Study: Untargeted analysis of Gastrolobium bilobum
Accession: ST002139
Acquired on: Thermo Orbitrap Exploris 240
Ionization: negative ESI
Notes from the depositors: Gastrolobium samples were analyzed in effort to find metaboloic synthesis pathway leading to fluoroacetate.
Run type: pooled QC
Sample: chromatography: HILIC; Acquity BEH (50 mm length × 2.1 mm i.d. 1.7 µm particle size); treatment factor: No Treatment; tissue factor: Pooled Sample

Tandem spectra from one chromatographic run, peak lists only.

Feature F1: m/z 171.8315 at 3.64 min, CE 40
MZ | Abundance
83.9309 | 7
127.9571 | 6
134.8656 | 100
136.8629 | 89
171.8317 | 61

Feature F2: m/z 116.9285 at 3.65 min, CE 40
MZ | Abundance
73.0295 | 1
89.0241 | 1
99.9258 | 11
116.9286 | 100

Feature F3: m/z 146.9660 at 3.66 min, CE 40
MZ | Abundance
61.9884 | 100
102.9319 | 5
130.9399 | 2
146.9660 | 7

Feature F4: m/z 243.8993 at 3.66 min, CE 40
MZ | Abundance
61.9884 | 100
151.9139 | 3
197.9065 | 24
202.0790 | 11
243.8995 | 39

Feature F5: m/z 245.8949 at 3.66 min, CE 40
MZ | Abundance
61.9884 | 100
153.9090 | 3
199.9019 | 19
202.0788 | 32
203.0826 | 5
245.8949 | 35

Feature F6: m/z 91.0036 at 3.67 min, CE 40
MZ | Abundance
44.9982 | 100

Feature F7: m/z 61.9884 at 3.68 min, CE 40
MZ | Abundance
61.9883 | 100

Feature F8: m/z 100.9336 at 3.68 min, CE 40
MZ | Abundance
83.9309 | 1
100.9336 | 100

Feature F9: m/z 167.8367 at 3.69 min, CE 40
MZ | Abundance
132.8679 | 100
167.8367 | 36

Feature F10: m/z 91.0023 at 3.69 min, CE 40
MZ | Abundance
43.4507 | 2
44.9982 | 88
46.0016 | 100
48.1261 | 2
59.9839 | 3

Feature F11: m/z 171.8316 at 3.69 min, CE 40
MZ | Abundance
83.9311 | 8
110.9528 | 3
127.9575 | 6
134.8654 | 100
136.8628 | 90
144.8300 | 3
171.8315 | 59

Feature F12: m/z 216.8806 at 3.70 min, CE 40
MZ | Abundance
61.9884 | 100
116.9290 | 7
124.8935 | 8
170.8875 | 43
178.9035 | 5
188.8959 | 4
199.8516 | 6
202.0788 | 67
203.0820 | 11
216.8800 | 30

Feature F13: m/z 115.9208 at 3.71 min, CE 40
MZ | Abundance
40.6454 | 4
60.5514 | 4
65.5815 | 4
73.0297 | 9
89.0241 | 7
90.1338 | 4
99.9258 | 100
105.3358 | 4

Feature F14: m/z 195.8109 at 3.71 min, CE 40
MZ | Abundance
60.9767 | 2
61.9884 | 8
68.0370 | 2
160.8422 | 100
195.8112 | 69

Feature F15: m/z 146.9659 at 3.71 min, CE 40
MZ | Abundance
61.9884 | 100
102.9320 | 6
130.9400 | 3
146.9661 | 7

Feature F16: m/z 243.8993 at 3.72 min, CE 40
MZ | Abundance
61.9884 | 100
151.9135 | 3
197.9065 | 24
202.0787 | 9
243.8994 | 37

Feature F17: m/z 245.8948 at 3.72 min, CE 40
MZ | Abundance
61.9884 | 100
153.9094 | 2
199.9018 | 21
202.0789 | 24
203.0825 | 3
245.8951 | 32

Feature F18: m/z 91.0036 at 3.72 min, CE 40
MZ | Abundance
44.9982 | 100

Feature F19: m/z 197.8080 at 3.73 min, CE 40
MZ | Abundance
60.8883 | 2
61.9884 | 48
68.9958 | 7
101.9807 | 3
103.9765 | 18
107.0010 | 2
112.9855 | 8
159.9689 | 3
160.8424 | 37
162.8392 | 100
192.2122 | 2
197.8080 | 100

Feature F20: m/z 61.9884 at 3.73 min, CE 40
MZ | Abundance
61.9884 | 100

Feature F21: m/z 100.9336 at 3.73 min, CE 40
MZ | Abundance
83.9311 | 1
100.9336 | 100

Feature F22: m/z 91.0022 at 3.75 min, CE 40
MZ | Abundance
44.9982 | 90
46.0016 | 100
56.4959 | 2
88.0827 | 2

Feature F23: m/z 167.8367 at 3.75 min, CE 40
MZ | Abundance
132.8679 | 100
167.8369 | 32

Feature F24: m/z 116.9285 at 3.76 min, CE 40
MZ | Abundance
73.0296 | 2
89.0242 | 1
99.9259 | 13
104.1298 | 1
116.9286 | 100

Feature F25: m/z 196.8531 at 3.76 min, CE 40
MZ | Abundance
61.9884 | 5
134.8654 | 100
161.8420 | 2
175.9382 | 2
196.8535 | 8

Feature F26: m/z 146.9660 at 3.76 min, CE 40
MZ | Abundance
61.9884 | 100
102.9318 | 5
130.9398 | 3
146.9660 | 6

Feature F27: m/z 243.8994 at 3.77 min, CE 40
MZ | Abundance
61.9884 | 100
151.9139 | 3
197.9065 | 25
202.0789 | 13
243.8994 | 38

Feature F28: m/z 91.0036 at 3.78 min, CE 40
MZ | Abundance
44.9982 | 100

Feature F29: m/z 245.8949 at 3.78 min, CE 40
MZ | Abundance
61.9884 | 100
153.9091 | 4
199.9018 | 23
202.0789 | 27
203.0820 | 4
245.8949 | 34

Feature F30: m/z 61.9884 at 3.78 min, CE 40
MZ | Abundance
61.9884 | 100
